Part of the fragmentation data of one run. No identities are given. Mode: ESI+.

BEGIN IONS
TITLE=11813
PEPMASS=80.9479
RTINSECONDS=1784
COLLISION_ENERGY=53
53.9979 24
54.0344 100
56.9731 3
END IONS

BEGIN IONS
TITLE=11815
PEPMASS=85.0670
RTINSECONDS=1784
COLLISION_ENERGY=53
51.7432 84
57.9302 96
59.6811 100
60.5768 90
END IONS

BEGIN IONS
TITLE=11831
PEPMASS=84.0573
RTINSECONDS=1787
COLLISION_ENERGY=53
51.8068 51
56.0500 100
65.4747 64
70.8433 64
71.7330 69
82.3344 78
END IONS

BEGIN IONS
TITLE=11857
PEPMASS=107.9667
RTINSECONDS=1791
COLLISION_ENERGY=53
58.6649 74
67.3077 77
68.0312 89
68.8300 87
69.4842 75
85.8378 100
END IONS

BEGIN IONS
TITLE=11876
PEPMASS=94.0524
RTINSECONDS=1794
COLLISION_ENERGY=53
62.6274 82
78.9559 100
80.3023 87
81.4864 92
86.7080 84
END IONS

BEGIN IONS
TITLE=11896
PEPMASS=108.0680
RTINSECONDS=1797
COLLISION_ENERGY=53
61.1973 98
61.3158 98
61.3432 92
68.4008 92
92.5961 100
END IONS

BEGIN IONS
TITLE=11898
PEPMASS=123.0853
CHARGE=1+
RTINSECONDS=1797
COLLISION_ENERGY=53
68.0577 5
80.0499 11
95.0685 7
96.0449 9
96.0747 7
123.0859 100
END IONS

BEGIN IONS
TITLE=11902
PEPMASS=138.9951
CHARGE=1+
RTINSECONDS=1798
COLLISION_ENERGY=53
53.0436 40
53.9312 39
91.9492 100
125.0711 50
END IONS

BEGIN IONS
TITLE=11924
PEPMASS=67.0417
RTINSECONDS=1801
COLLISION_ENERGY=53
66.0343 100
67.0294 70
END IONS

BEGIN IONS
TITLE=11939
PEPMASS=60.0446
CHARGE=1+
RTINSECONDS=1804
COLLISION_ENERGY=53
60.0449 100
60.0561 17
60.0813 31
END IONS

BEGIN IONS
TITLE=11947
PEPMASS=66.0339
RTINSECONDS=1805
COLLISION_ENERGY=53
62.7904 10
66.0342 100
END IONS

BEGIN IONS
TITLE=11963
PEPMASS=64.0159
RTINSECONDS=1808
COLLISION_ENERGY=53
62.8808 100
64.0186 94
END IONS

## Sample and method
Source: Rattus norvegicus
Mass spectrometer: Thermo Q Exactive Orbitrap
Study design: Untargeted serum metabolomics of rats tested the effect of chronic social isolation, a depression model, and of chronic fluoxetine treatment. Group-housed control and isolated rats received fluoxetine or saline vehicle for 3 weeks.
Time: 3 weeks treatment
Treatment: vehicle (saline)
Health: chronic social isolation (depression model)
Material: serum
This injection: group: Chronic social isolation
Title: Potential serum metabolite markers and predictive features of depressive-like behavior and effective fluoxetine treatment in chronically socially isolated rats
